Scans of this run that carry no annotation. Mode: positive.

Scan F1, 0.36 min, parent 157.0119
strong (>30%): 157.0095 139.0036 125.0028
medium (5-30%): 155.0192 146.0105 143.0204 142.9792 139.0806 133.9594 126.9677 121.0088 116.9729 111.0495 111.0101 106.9875
weak (<5%): 113.9576

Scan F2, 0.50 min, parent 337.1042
strong (>30%): 337.1065
medium (5-30%): 335.1346 320.0086 312.9236 294.9178 247.9855
weak (<5%): 335.0953 335.0602 313.9190 308.9085 298.9187 295.9287 276.0116 256.9084 245.1275 203.1654 200.0234 175.1682 173.1227 172.9772 172.9372 170.0777 160.0744

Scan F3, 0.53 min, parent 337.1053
strong (>30%): 337.1037
medium (5-30%): 335.2180 335.1200 322.1247 317.0119 312.9247 301.8513 299.9000 296.8945 295.9897 294.0033 292.8907 279.9617 279.0059 274.9429 263.0751 249.0110 246.9882 242.9942 230.9382 207.0207 205.0298 177.1038 172.0370 160.0756 151.9662 147.0435
weak (<5%): 326.9288 310.8593 276.9051 248.9552 232.9769 202.9278 200.0148 178.0200 84.9588

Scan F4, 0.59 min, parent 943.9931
strong (>30%): 943.9930
medium (5-30%): 941.9934 941.4626 936.8643 915.5525 874.0140 859.4863 839.5898 833.0201 811.6113 803.3092 802.6192 786.5782 750.3998 725.0025 627.7567 621.9004 589.0750 565.9492 399.3666 379.0275 307.0688 290.1007
weak (<5%): 871.4232 864.5899 862.7998 848.8643 810.0203 753.6393 751.7009 711.4738 614.6793 586.8026 559.7256 465.1568 365.0653

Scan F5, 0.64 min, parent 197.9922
strong (>30%): 174.9734
medium (5-30%): 195.9599 194.9906 193.9812 192.9892 188.9639 182.9810 175.9705 174.9266 172.9897 170.9454 160.1381 159.0329 157.9921 157.9550 154.9891 152.0650 151.9603 148.0178 139.0733 138.9519 122.9278

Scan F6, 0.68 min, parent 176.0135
strong (>30%): 176.0107 170.9598 169.9875 159.9683 158.0401 158.0046 149.0812 146.9553 143.9918 137.0249 131.9732 125.0020 115.9783 106.9919 92.8975 86.0050
medium (5-30%): 138.9576 133.9742

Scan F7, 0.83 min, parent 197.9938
strong (>30%): 174.9706 158.0025
medium (5-30%): 193.9836 192.9800 179.9871 179.0022 178.8808 176.9759 176.0182 174.9155 174.0291 173.0120 158.9705 157.0668 156.9623 153.0411 150.0267 148.9901 130.0140 127.0209 106.9906 97.9700
weak (<5%): 155.9653 153.0701

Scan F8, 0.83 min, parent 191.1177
strong (>30%): 160.0775 148.0754
medium (5-30%): 167.9758 162.0150 161.0796 161.0619 157.0218 121.0690 84.9620
weak (<5%): 131.9604

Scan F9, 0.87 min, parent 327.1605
strong (>30%): 327.1569
medium (5-30%): 325.1324 325.0843 304.0118 302.8983 297.1151 294.9169 292.9080 291.9713 285.1213 285.0963 282.1392 282.0071 280.0596 271.1005 267.1008 263.2318 259.0963 252.9232 251.0517 242.0870 229.0493 221.0751 216.9391 213.0917 205.0484 189.0332 185.0421 179.0717 178.0759 168.0556 163.0853 160.0854 158.9323 135.0760 121.0280

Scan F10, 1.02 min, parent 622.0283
strong (>30%): 622.0286
medium (5-30%): 614.7735 608.1801 602.8537 601.6259 576.3148 566.7392 558.0227 550.7974 540.0103 539.9835 515.8207 487.5914 478.0048 469.8796 455.9551 434.9136 414.9800 413.9704 397.0271 353.0527 347.0231 336.9095 292.9158 285.9499 245.9348 243.9446 127.0430
weak (<5%): 574.4604 537.0398 512.0686 499.9687 484.8086 309.9537 301.9171 157.0069

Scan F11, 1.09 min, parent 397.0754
strong (>30%): 397.0717 121.0615
medium (5-30%): 377.8996 374.0080 373.0504 372.9343 362.8921 356.1561 352.1019 339.0712 338.1054 334.9561 331.0391 288.9831 274.9450 269.9225 260.9541 247.0127 246.9609 237.0586 237.0286 234.0724 230.9258 228.9795 228.9349 215.0203 210.9435 201.0089 188.9449 161.9853 159.0309 150.0893 145.0453 134.0666 128.0698 83.0490

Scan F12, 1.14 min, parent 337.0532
strong (>30%): 337.0518
weak (<5%): 335.1883 330.8571 327.1541 319.0376 317.1123 317.0706 316.0513 314.8423 313.0140 312.9330 296.9208 294.9165 290.8727 282.0302 279.0500 265.8879 265.0820 249.0844 247.9694 230.9378 229.9661 221.1940 220.0201 214.8831 207.0379 204.9817 192.9984 155.0489 147.0901 147.0401 140.9876 138.0557 130.0868 106.0328 99.0807

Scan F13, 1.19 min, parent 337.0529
strong (>30%): 337.0531
weak (<5%): 335.1334 319.0445 317.8926 315.0361 312.9256 308.9294 308.8598 306.9771 305.7552 300.7331 295.0520 293.0692 291.1732 281.0878 279.8948 262.0000 258.9028 256.0425 244.0512 238.9503 216.9813 189.0385 173.1369 171.0247 163.0386 161.0715 161.0393 160.9601 147.0434 139.0737 119.0337 118.9724 114.9690 105.0311 101.0200

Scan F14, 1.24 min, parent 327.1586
strong (>30%): 327.1557
medium (5-30%): 319.9951 304.8930 296.0291 294.9053 291.9937 288.9988 285.9298 285.1169 281.0910 272.1032 271.0997 271.0636 269.1146 268.8995 254.0488 243.1111 242.0512 239.0646 231.9872 229.0480 226.0018 216.0627 214.9100 207.0589 185.0526 172.9557 171.0763 168.0525 163.1236 158.9966 153.0631 145.0626 139.0083 131.0457 127.1093

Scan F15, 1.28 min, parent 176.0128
strong (>30%): 176.0134 159.9686 157.9985 153.0175 147.0322 145.0272 133.9292 116.9866 106.9932 84.9626

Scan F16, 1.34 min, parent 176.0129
strong (>30%): 149.0586 145.0284
medium (5-30%): 176.0146 173.9836 166.0030 160.9902 159.0231 156.9574 152.9933 152.9530 142.0725 134.0324 125.0005 117.0310 116.9795 116.9311 97.0634 93.0733

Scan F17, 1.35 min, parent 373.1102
strong (>30%): 373.1056 147.0439
medium (5-30%): 371.1692 363.0986 362.0394 353.1622 351.0914 349.1791 349.0142 348.8611 348.0190 344.0959 334.0020 329.1732 329.1200 327.1612 296.7760 296.0492 277.0046 273.1195 235.0201 196.0724 194.0419 177.0544 168.0617 167.0318 163.0375 151.1064 137.0535 131.0045 124.9945 123.0466 119.0478 117.0584 91.0512 85.0676

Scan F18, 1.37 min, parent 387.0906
strong (>30%): 387.0874 177.0544
medium (5-30%): 385.1607 385.0341 367.0215 178.0566 145.0283 107.0469 105.0329
weak (<5%): 385.1091 385.0651 357.0313 354.1338 339.0337 333.0290 322.8892 284.1179 268.0360 245.0631 237.0424 229.0247 227.1689 216.9792 216.0625 215.0273 169.9631 148.0482 147.0425

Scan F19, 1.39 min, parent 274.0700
strong (>30%): 267.0081 265.7275 265.0670 258.0952 252.9727 243.0696 241.0840 234.9515 231.0443 230.0965 228.9601 226.9503 216.9396 212.0414 198.9354 191.0311 190.1086 177.0179 172.0963 144.1115 138.9697 130.0509 105.0327 85.0237
medium (5-30%): 267.0500 257.1071 255.0946 229.0863 225.0009 218.0677 210.9992 167.9726 153.0411 145.0420 144.0920 108.0474

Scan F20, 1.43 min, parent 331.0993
strong (>30%): 331.1017 297.0570 149.0617 105.0338
medium (5-30%): 329.1548 317.7784 314.0168 311.1062 311.0724 301.0353 298.0744 292.0290 285.0075 282.9853 280.0406 267.8323 267.0014 266.1299 257.9991 244.9894 243.0457 236.0041 186.9908 184.0695 179.0454 177.0538 156.9831 153.0522 149.0236 147.0442 145.0533 119.0217 116.9889 110.9732 106.0411 93.0661

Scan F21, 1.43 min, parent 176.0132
strong (>30%): 145.0277 117.0300
medium (5-30%): 172.0314 158.0008 157.9542 156.9569 149.0570 146.9615 143.0688 138.9637 134.9406 134.0381 131.0670 130.0083 125.0021 118.0370

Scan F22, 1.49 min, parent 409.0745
strong (>30%): 409.0729
medium (5-30%): 368.7580 359.0735 342.0341 281.0402 268.0362 234.0438 233.0217 199.0358 178.0622 177.0536 146.0345 145.0301 121.0666
weak (<5%): 407.1160 402.0455 393.1263 389.1209 360.0733 348.1365 337.1499 334.8983 326.9728 308.1131 277.0207 267.1267 260.0928 260.0502 239.0900 234.0950 225.1094 217.0526 200.0353 136.0584 97.1024 85.0862

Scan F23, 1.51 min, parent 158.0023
strong (>30%): 158.0030 133.9792 125.0023 106.9890
medium (5-30%): 141.0929 138.9615 135.9673 134.9815 134.9428 134.1556 128.9493 122.8925 117.0208 116.9770 115.0785 114.9623 97.9670

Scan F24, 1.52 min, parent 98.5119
strong (>30%): 96.0090 90.9421 87.0015 78.0006

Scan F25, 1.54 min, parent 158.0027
strong (>30%): 125.0021 106.9932
medium (5-30%): 158.0030 152.9987 146.9617 137.0522 135.9431 130.0656 124.9761 113.9658 97.0044

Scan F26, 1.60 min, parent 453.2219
strong (>30%): 453.2212
medium (5-30%): 451.0930 417.2531 380.0817 315.1485 310.1473 310.0388 290.1403 289.1290 289.0839 287.1436 286.0974 278.9154 277.0498 273.1548 272.1330 264.1027 242.1513 236.9744 218.0850 206.0437 205.0652 201.0061 200.0705 183.0588 178.0412 177.0533 164.0581 164.0409 145.0311 135.0801 133.1007 127.0387 123.1203 121.0628 109.0245

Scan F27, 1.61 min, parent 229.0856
strong (>30%): 229.0834
medium (5-30%): 214.0582 213.0501 176.0455 175.0385 147.0431
weak (<5%): 219.9343 218.1643 217.0778 215.0609 213.0157 209.9834 209.0563 208.0964 205.0811 205.0001 201.0497 200.0452 194.0955 187.0770 187.0414 186.9669 186.0049 183.0383 173.9136 173.0565 168.0499 163.9346 162.0162 160.0714 159.0420 131.0508 124.0398 107.0503 105.0136 97.0278

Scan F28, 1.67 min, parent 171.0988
strong (>30%): 171.0974 148.0165 130.0072
medium (5-30%): 167.9721 154.9837 150.0140 149.0030 143.9955 142.9808 142.0748 131.9298 125.9849 124.9552 104.0328 97.0096 88.9519 84.9592

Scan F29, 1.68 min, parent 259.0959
strong (>30%): 259.0975
medium (5-30%): 229.0473 201.0533
weak (<5%): 254.9702 252.9494 250.1041 247.0467 246.0784 245.0770 237.1030 234.9525 230.9396 229.0000 228.0772 218.0542 217.1051 217.0745 217.0568 216.9263 205.0482 203.0879 203.0319 202.0832 202.0263 201.0191 199.1504 196.0286 193.0249 189.0509 187.0243 172.1809 153.0712 152.0804 143.9805 142.0922 97.0203

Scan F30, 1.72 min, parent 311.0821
strong (>30%): 279.0642
medium (5-30%): 303.0364 301.0917 288.0667 287.9324 280.0657 275.0435 273.0330 270.0573 269.0292 255.0455 243.0222 220.0204 206.0398 193.0488 181.0134 177.0494 175.0301 147.0668 128.9893 123.0413 105.0328 101.0618 99.0420 98.9746
weak (<5%): 309.0973 230.9834 223.9973 219.0173 187.0290 185.0443 159.0803 148.0274 137.0576 125.0563 85.0299

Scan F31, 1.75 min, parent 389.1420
strong (>30%): 389.1433 303.1053 177.0540
medium (5-30%): 304.1052 182.0802 145.0264 125.0950
weak (<5%): 387.1458 369.1001 355.1063 350.0744 338.6537 330.1027 306.1215 286.1209 272.0546 261.0966 258.0761 246.0406 231.1024 231.0549 208.0698 208.0165 178.1485 175.0898 165.1748 153.0903 143.0992 142.9805 142.0864 131.0349 121.0282 117.0368

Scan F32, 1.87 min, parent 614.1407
strong (>30%): 614.1441 600.1451 599.1381 581.1342 577.1517 563.1230 531.0835 528.1100 527.1168 509.0983 497.1093 480.1039 471.0671 447.0616 441.0459 429.0478 411.0551 409.0818 391.0820 379.0842 355.0832 325.0732
medium (5-30%): 559.1539 554.1171 544.0849 514.0692 495.0540 491.0934 467.1416 467.0564 459.0488 457.1073 395.0438 381.0293 337.0686 309.0753

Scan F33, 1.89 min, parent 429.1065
strong (>30%): 315.1127 297.1000 271.1202 253.1113
medium (5-30%): 429.1129 402.1193 401.1136 383.0977 357.1004 343.1092 339.1299 333.1213 325.0922 317.1232 316.1186 313.1316 298.1076 289.1281 279.0905 272.1206 267.0906 247.0760 241.0375 235.0944 189.0409 160.9766 153.0195
weak (<5%): 427.1633 352.0949 275.1160 257.1119 231.0592 208.0555 201.0403 197.0517 171.0300

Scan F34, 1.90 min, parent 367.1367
strong (>30%): 367.1382 263.1273
medium (5-30%): 365.1336 365.1053 317.0538 207.0662 175.0378 147.0419
weak (<5%): 354.7600 334.0505 317.3091 311.0770 308.6683 306.1435 305.1333 299.0869 297.9914 295.0829 289.9844 278.0456 264.1329 261.1148 256.0355 243.0231 229.0808 207.0389 203.0863 192.0387 187.1117 160.0959 145.0510 126.9980 116.9813 114.0913 102.0518 95.0824

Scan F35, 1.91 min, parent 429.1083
strong (>30%): 315.1118 279.0969 271.1171
medium (5-30%): 427.1173 426.2214 416.6701 410.1046 389.9220 371.0834 358.1305 357.1214 355.1000 344.8738 325.1012 316.1184 307.0213 297.1013 273.1003 272.1358 267.0960 260.9962 253.1174 249.0573 247.0740 235.0320 231.0918 225.0502 221.0618 217.0689 207.0551 205.1235 189.0971 178.9863 165.0943 147.8364 145.0181

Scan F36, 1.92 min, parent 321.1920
strong (>30%): 321.1934 177.0546
medium (5-30%): 319.1188 305.1505 296.9137 291.0618 283.0970 281.0773 277.0681 274.8965 266.0550 265.1554 252.1173 248.1000 248.0548 246.1111 245.0045 242.0681 237.0309 235.0511 235.0244 227.0632 214.0703 207.0600 194.9536 179.0748 174.9709 168.9641 165.0710 162.0367 157.0056 147.0459 146.0303 145.0286 115.0842 102.9813

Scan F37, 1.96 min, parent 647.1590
strong (>30%): 647.1611
medium (5-30%): 644.2946 643.3234 629.1498 625.1943 611.1371 607.1700 573.1041 557.1178 527.1241 518.0003 509.1050 497.1181 467.2603 467.0379 423.0974 380.9725 365.1135 337.0996 325.0788 324.1211 177.0550
weak (<5%): 645.2596 644.1446 626.1996 584.0970 540.1272 501.0742 491.1459 487.1214 443.5218 363.0159 327.1255 303.0439 226.9364 201.1112

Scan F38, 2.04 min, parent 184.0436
strong (>30%): 159.9692 141.9583 97.9675
medium (5-30%): 181.9621 180.0188 178.9792 178.0432 177.9713 173.9520 172.9681 170.0430 160.9728 159.9121 137.0535 131.9749 116.9841 113.9634 106.9225

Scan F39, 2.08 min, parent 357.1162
strong (>30%): 357.1154
medium (5-30%): 354.0482 340.1067 338.1328 335.0164 311.1300 310.1443 297.1162 285.0721 284.9400 283.0437 282.0534 269.0284 265.1400 258.0428 250.0841 242.9670 233.0442 227.0028 224.0008 219.1052 218.9972 216.0349 215.9309 212.0731 207.2076 197.1149 192.0624 191.0922 184.0267 177.0516 170.9634 162.0489 155.0545 148.0396 99.9876

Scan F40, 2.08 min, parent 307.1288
strong (>30%): 307.1301
medium (5-30%): 304.9277 296.0736 291.1318 290.0018 289.1197 289.0897 278.9090 273.1000 269.9243 266.1278 265.1282 262.0632 261.1325 260.1035 259.0995 256.0600 249.0856 247.1043 246.9845 221.0543 217.1508 217.1002 210.0751 202.0920 199.1291 195.1131 192.8635 192.1227 191.0188 187.0392 184.0591 178.0591 150.0895 145.0298 85.0838

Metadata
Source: Citrus sinensis
Acquired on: maXis 4G
Preparation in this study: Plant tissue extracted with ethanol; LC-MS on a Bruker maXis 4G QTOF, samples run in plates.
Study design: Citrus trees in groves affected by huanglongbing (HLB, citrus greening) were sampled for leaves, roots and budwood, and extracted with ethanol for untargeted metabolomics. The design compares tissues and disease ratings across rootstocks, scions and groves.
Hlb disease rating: 4
Genotype: rootstock: Sour Orange
Material: Leaf
Strain: Parson Brown
Health: Sick
Project: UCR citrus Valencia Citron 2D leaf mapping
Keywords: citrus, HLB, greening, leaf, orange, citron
